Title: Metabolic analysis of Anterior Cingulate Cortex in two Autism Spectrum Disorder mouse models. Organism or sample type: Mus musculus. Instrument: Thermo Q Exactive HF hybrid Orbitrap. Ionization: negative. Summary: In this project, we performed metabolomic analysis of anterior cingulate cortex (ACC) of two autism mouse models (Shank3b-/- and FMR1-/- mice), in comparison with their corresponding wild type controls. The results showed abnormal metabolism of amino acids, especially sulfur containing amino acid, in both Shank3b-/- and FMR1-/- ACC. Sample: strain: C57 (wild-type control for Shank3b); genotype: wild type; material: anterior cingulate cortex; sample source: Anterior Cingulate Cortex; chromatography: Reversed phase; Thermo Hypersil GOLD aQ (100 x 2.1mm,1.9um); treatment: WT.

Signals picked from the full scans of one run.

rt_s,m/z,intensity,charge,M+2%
73,464.8978,4.4e5,-,-
73,161.9945,4.2e5,-,-
73,118.9699,3.2e5,-,-
73,125.0051,3.0e5,-,-
73,214.0495,2.9e5,-,-
73,477.9938,2.7e5,-,-
73,106.9813,2.6e5,-,-
73,113.0361,2.6e5,-,-
73,177.9685,2.3e5,-,-
73,126.0313,2.2e5,-,-
74,218.9952,1.1e6,-,-
74,265.0211,1.1e6,-,-
74,251.0327,9.1e5,-,-
74,124.9919,7.9e5,-,-
74,272.0870,7.8e5,-,-
74,325.1263,7.2e5,-,-
74,280.9954,6.6e5,-,-
74,205.0181,6.2e5,-,-
74,455.0305,5.8e5,-,-
74,267.0074,5.5e5,-,-
74,300.0823,4.4e5,-,-
74,220.9922,4.3e5,-,-
74,288.0614,4.1e5,-,-
74,146.0592,4.0e5,-,-
74,330.0721,3.8e5,-,-
74,352.0537,3.8e5,-,-
74,235.0377,2.7e5,-,-
74,316.0560,2.2e5,-,-
74,191.9956,1.7e5,-,-
74,450.9863,1.7e5,-,-
75,329.0880,1.2e6,-,-
75,200.0337,1.1e6,-,-
75,224.9584,8.2e5,-,-
75,265.0484,8.1e5,-,-
75,162.9576,7.8e5,-,-
75,286.1029,7.4e5,-,-
75,302.0769,4.1e5,-,-
75,213.0500,3.6e5,-,-
75,270.1078,3.6e5,-,-
75,329.1114,3.3e5,-,-
75,256.0922,3.2e5,-,-
75,164.9555,2.9e5,-,-
75,299.0987,2.8e5,-,-
75,172.0024,2.4e5,-,-
75,229.0260,2.3e5,-,-
75,286.0821,2.3e5,-,-
76,205.9637,9.2e5,-,-
76,186.0391,9.2e5,-,-
76,216.0287,8.9e5,-,-
76,230.0446,8.7e5,-,-
76,232.0236,7.7e5,-,-
76,294.0297,6.2e5,-,-
76,158.0077,5.9e5,-,-
76,202.0130,4.7e5,-,-
76,186.0180,4.6e5,-,-
76,325.0431,4.3e5,-,-
76,303.9885,4.2e5,-,-
76,253.9933,4.1e5,-,-
76,309.0690,3.3e5,-,-
76,131.0830,3.2e5,-,-
77,157.0124,8.2e5,-,-
77,269.0052,7.3e5,-,-
77,448.9865,7.0e5,-,-
77,253.0313,6.8e5,-,-
77,181.0725,6.7e5,-,-
77,351.0088,6.6e5,-,-
77,366.9826,6.2e5,-,-
77,464.9602,5.8e5,-,-
77,433.0122,4.6e5,-,-
77,401.9658,4.4e5,-,-
77,298.9324,4.3e5,-,-
77,423.0206,3.9e5,-,-
77,483.9691,3.7e5,-,-
77,407.0464,3.6e5,-,-
77,172.9864,3.3e5,-,-
77,139.9852,2.8e5,-,-
77,167.0444,2.8e5,-,-
77,385.9916,2.8e5,-,-
77,257.1124,2.7e5,-,-
77,341.0170,2.5e5,-,-
77,127.9970,2.4e5,-,-
77,279.0168,1.6e5,-,-
78,438.0316,5.5e5,-,-
78,151.0618,3.8e5,-,-
78,520.0348,3.5e5,-,-
78,141.0242,2.3e5,-,-
78,241.0926,1.2e6,-,-
78,310.1154,1.1e6,1,-
78,271.1038,1.0e6,-,-
78,170.0440,9.3e5,-,-
78,265.9958,9.3e5,-,-
78,250.0218,8.8e5,-,-
78,255.1082,7.2e5,-,-
78,225.1001,7.0e5,-,-
78,287.0772,5.9e5,-,-
78,257.0668,5.7e5,-,-
78,483.1142,4.6e5,-,-
78,188.0214,4.3e5,-,-
78,271.0823,4.1e5,-,-
78,422.0576,3.1e5,-,-
78,340.0541,2.7e5,-,-
78,476.0081,2.6e5,-,-
78,215.0194,2.6e5,-,-
78,454.0048,2.5e5,-,-
79,561.0724,1.2e6,-,-
79,326.0172,1.2e6,-,-
79,256.0237,1.2e6,-,-
79,365.1175,1.1e6,-,-
79,566.0916,1.0e6,-,-
79,534.1434,9.5e5,-,-
79,214.0243,9.1e5,-,-
79,648.0951,8.6e5,-,-
79,632.1208,8.0e5,-,-
79,659.0501,7.5e5,-,-
79,247.0015,6.8e5,-,-
79,675.0238,6.4e5,-,-
79,474.0499,6.4e5,-,-
79,296.0871,5.8e5,-,-
79,545.0983,5.8e5,-,-
79,593.0204,5.3e5,-,-
79,419.0474,5.3e5,-,-
79,730.0984,5.0e5,-,-
79,307.1146,4.8e5,-,-
79,291.0072,4.4e5,-,-
79,351.1531,4.2e5,-,-
79,246.0036,4.0e5,-,-
79,481.0679,3.9e5,-,-
79,199.0229,3.8e5,-,-
79,643.0757,3.8e5,-,-
79,447.1210,3.6e5,-,-
79,465.0526,3.2e5,-,-
79,579.0450,3.2e5,-,-
79,323.0882,3.1e5,-,-
79,757.0282,3.0e5,-,-
79,204.9796,2.4e5,-,-
79,741.0531,2.4e5,-,-
79,442.9562,2.3e5,-,-
79,243.9769,2.2e5,-,-
79,426.9818,2.1e5,-,-
79,113.0249,2.0e5,-,-
79,378.0306,1.7e5,-,-
79,409.9784,1.6e5,-,-
79,296.0274,1.6e5,-,-
79,343.9810,1.6e5,-,-
79,441.9586,1.4e5,-,-
80,521.9717,6.4e5,-,-
80,226.0704,5.4e5,-,-
80,169.0124,5.1e5,-,-
80,119.0355,3.4e5,-,-
80,394.0044,3.2e5,-,-
80,425.9944,3.0e5,-,-
80,152.0446,3.0e5,-,-
80,347.9991,3.0e5,-,-
80,244.9746,2.9e5,-,-
80,168.0187,2.9e5,-,-
80,503.9710,2.7e5,-,-
80,344.9786,2.3e5,-,-
80,491.9817,2.1e5,-,-
80,280.1044,2.1e5,-,-
80,292.0422,2.1e5,-,-
80,523.9698,2.0e5,-,-
80,590.0002,1.9e5,-,-
80,332.0252,1.9e5,-,-
80,404.9992,1.8e5,-,-
80,363.9729,1.7e5,-,-
81,588.0013,8.4e5,-,-
81,603.9754,7.3e5,-,-
81,220.0834,5.3e5,-,-
81,685.9791,5.0e5,-,-
81,572.0271,5.0e5,-,-
81,670.0045,4.1e5,-,-
81,362.0515,3.8e5,-,-
81,701.9528,3.2e5,-,-
81,619.9489,2.9e5,-,-
81,783.9561,2.4e5,-,-
81,605.9742,2.3e5,-,-
81,767.9832,2.0e5,-,-
81,445.9765,1.7e5,-,-
81,253.0936,1.3e5,-,-
81,682.9580,1.2e5,-,-
82,167.0216,8.0e5,-,-
82,142.9991,7.8e5,-,-
82,341.1098,6.5e5,-,-
82,223.0830,5.7e5,-,-
82,185.0436,4.4e5,-,-
82,103.0405,3.9e5,-,-
82,255.0128,3.7e5,-,-
82,205.0358,3.6e5,-,-
82,455.0863,3.2e5,-,-
82,111.0092,3.0e5,-,-
82,347.0408,2.6e5,-,-
82,156.9835,1.8e5,-,-
82,583.9845,1.2e5,-,-
83,130.0515,9.2e5,-,-
83,382.1015,9.2e5,-,-
83,178.0185,8.8e5,-,-
83,233.0309,8.4e5,-,-
83,166.0185,6.4e5,-,-
83,217.0836,6.4e5,-,-
83,145.0148,5.7e5,-,-
83,140.9885,4.8e5,-,-
83,196.9865,4.6e5,-,-
83,141.0488,4.3e5,-,-
83,450.9674,3.8e5,-,-
83,212.0549,3.4e5,-,-
83,352.9901,3.3e5,-,-
83,270.9871,3.2e5,-,-
83,173.0937,3.2e5,-,-
83,181.0129,2.6e5,-,-
83,163.0618,2.4e5,-,-
83,228.0859,2.3e5,-,-
83,466.9410,2.2e5,-,-
83,368.9639,2.2e5,-,-
83,243.0628,2.2e5,-,-
83,548.9426,2.0e5,-,-
83,396.9096,2.0e5,-,-
83,434.9935,1.9e5,-,-
83,228.0289,1.9e5,-,-
83,337.0161,1.7e5,-,-
83,263.0586,1.6e5,-,-
83,115.0041,1.2e5,-,-
84,500.9785,1.2e6,1,17
84,598.9560,8.7e5,1,31
84,306.9822,4.8e5,-,-
84,696.9338,4.8e5,-,-
84,394.0297,3.9e5,-,-
84,476.0330,3.6e5,-,-
84,492.0070,3.5e5,-,-
84,378.0560,3.0e5,-,-
84,338.9301,2.9e5,-,-
84,502.9366,2.8e5,-,-
84,680.9594,2.8e5,-,-
84,296.0526,2.7e5,-,-
84,209.0049,2.1e5,-,-
84,388.9853,2.1e5,-,-
84,584.9406,2.0e5,-,-
84,810.8859,1.9e5,-,-
84,574.0093,1.9e5,-,-
84,794.9113,1.8e5,-,-
84,280.0787,1.8e5,-,-
84,145.0511,1.7e5,-,-
84,325.0179,1.6e5,-,-
84,698.9316,1.6e5,-,-
84,692.9162,1.4e5,-,-
84,730.8796,1.3e5,-,-
84,507.9788,1.3e5,-,-
84,126.0313,1.1e5,-,-
84,362.0821,1.0e5,-,-
85,614.9300,1.0e6,1,30
85,630.9040,7.0e5,1,38
85,322.9561,5.7e5,-,-
85,548.9004,5.4e5,1,45
85,582.9820,4.6e5,-,-
85,404.9595,4.4e5,-,-
85,420.9336,4.4e5,-,-
85,387.0271,4.3e5,-,-
85,712.9078,4.3e5,-,-
85,485.0047,4.3e5,-,-
85,243.0757,3.9e5,-,-
85,310.9351,3.3e5,-,-
85,728.8812,2.5e5,-,-
85,481.9842,2.4e5,-,-
85,412.8839,2.3e5,-,-
85,556.8875,2.2e5,-,-
85,436.9080,2.2e5,-,-
85,518.9104,2.2e5,-,-
85,410.0039,2.0e5,-,-
85,670.8391,2.0e5,-,-
85,458.9681,2.0e5,-,-
85,714.9056,1.9e5,-,-
85,600.9139,1.9e5,-,-
85,486.9626,1.7e5,-,-
85,360.9905,1.7e5,-,-
85,572.9191,1.7e5,-,-
85,510.8608,1.6e5,-,-
85,240.9528,1.5e5,-,-
85,708.8896,1.5e5,-,-
85,778.9372,1.5e5,-,-
85,736.8687,1.4e5,-,-
85,589.9834,1.4e5,-,-
85,492.9138,1.4e5,-,-
85,677.9399,1.3e5,-,-
85,616.8871,1.2e5,-,-
85,567.0084,1.2e5,-,-
85,480.9863,1.2e5,-,-
85,428.8578,1.2e5,-,-
85,671.9881,1.1e5,-,-
85,656.8633,1.1e5,-,-
86,497.9582,9.3e5,1,12
86,392.9384,5.8e5,-,-
86,496.9603,5.3e5,-,-
86,416.9527,4.6e5,1,18
86,294.9611,4.4e5,-,-
86,490.9159,4.3e5,-,-
86,376.9642,4.1e5,-,-
86,474.9418,3.9e5,-,-
86,595.9358,3.6e5,1,-
86,610.9118,3.6e5,-,-
86,408.9124,3.2e5,-,-
86,224.9788,3.1e5,-,-
86,654.8655,3.0e5,-,-
86,594.9376,2.7e5,-,-
86,278.9872,2.6e5,-,-
86,646.8772,2.4e5,-,-
86,638.8911,2.1e5,-,-
86,693.9137,2.0e5,1,-
86,627.8840,2.0e5,-,-
86,709.8879,2.0e5,1,37
86,572.8614,1.9e5,-,-
86,752.8435,1.7e5,-,-
86,588.8934,1.6e5,-,-
86,579.9616,1.4e5,-,-
86,540.9135,1.3e5,-,-
86,394.9365,1.3e5,-,-
86,578.9638,1.2e5,-,-
86,648.8779,1.1e5,-,-
86,422.9311,1.1e5,-,-
86,144.9738,1.1e5,-,-
86,556.9445,1.1e5,-,-
86,514.8929,1.0e5,-,-
87,529.9060,9.9e5,1,24
87,512.9341,8.9e5,-,-
87,430.9309,7.3e5,-,-
87,528.9081,5.6e5,-,-
87,227.1019,5.3e5,-,-
87,611.9099,4.3e5,1,32
87,417.9132,2.1e5,-,-
87,626.8861,1.7e5,-,-
87,515.8906,1.7e5,1,-
87,319.9356,1.6e5,-,-
87,506.8896,1.6e5,-,-
87,498.9191,1.6e5,-,-
87,233.0111,1.5e5,-,-
87,483.9426,1.5e5,-,-
87,156.9852,1.5e5,-,-
87,400.9412,1.1e5,-,-
88,316.9796,1.1e6,-,-
88,414.9570,9.5e5,-,-
88,157.0281,3.0e5,-,-
88,292.0344,1.5e5,-,-
88,628.8831,1.4e5,1,-
88,302.9639,1.1e5,-,-
88,458.9101,1.0e5,-,-
88,334.9485,5.6e5,-,-
88,399.9806,5.3e5,-,-
88,318.9738,3.8e5,-,-
88,398.9829,3.8e5,-,-
88,156.9566,2.5e5,-,-
88,401.9389,1.6e5,-,-
88,400.9781,1.5e5,-,-
88,336.9471,1.4e5,-,-
88,376.9068,1.1e5,-,-
88,294.9038,1.1e5,-,-
89,499.9167,2.5e5,-,-
89,278.9295,1.3e5,-,-
91,335.9495,1.8e5,-,-
91,303.9616,1.7e5,-,-
91,467.8952,1.6e5,-,-
91,607.8915,1.4e5,-,-
91,214.9062,1.2e5,-,-
91,591.9173,1.1e5,-,-
91,608.8894,1.4e5,1,-
92,318.9381,1.4e5,-,-
92,236.0432,1.8e5,-,-
93,592.9153,1.1e5,-,-
93,193.0234,2.6e5,-,-
94,451.0911,2.5e5,1,-
95,419.0649,1.5e5,-,-
95,235.9059,2.3e5,-,-
95,509.9140,1.3e5,-,-
96,236.0368,2.1e5,-,-
96,270.0037,1.9e5,-,-
96,112.9860,2.6e5,-,-
96,322.0586,1.7e5,-,-
97,213.9089,2.0e5,-,-
97,508.9159,1.1e5,-,-
97,510.9116,1.1e5,-,-
98,212.9110,1.1e5,-,-
100,234.9621,1.1e5,-,-
100,230.0474,3.4e5,1,-
101,246.0213,3.2e5,-,-
101,287.9808,1.5e5,-,-
101,236.0359,2.1e5,-,-
101,282.2527,1.2e5,-,-
102,234.9127,1.6e5,-,-
102,210.0082,2.5e5,-,-
103,173.1049,9.2e5,-,-
103,235.9046,1.7e5,-,-
103,235.0382,1.5e5,-,-
103,326.0006,1.4e5,1,23
103,234.9073,1.1e5,-,-
103,324.0065,3.5e5,-,-
103,346.0566,3.4e5,-,-
103,236.0396,2.8e5,-,-
103,234.9877,1.3e5,-,-
104,325.0043,7.9e5,-,-
104,286.9825,1.1e5,-,-
104,264.9830,1.9e5,-,-
104,263.9853,1.3e5,-,-
105,234.9901,1.3e5,-,-
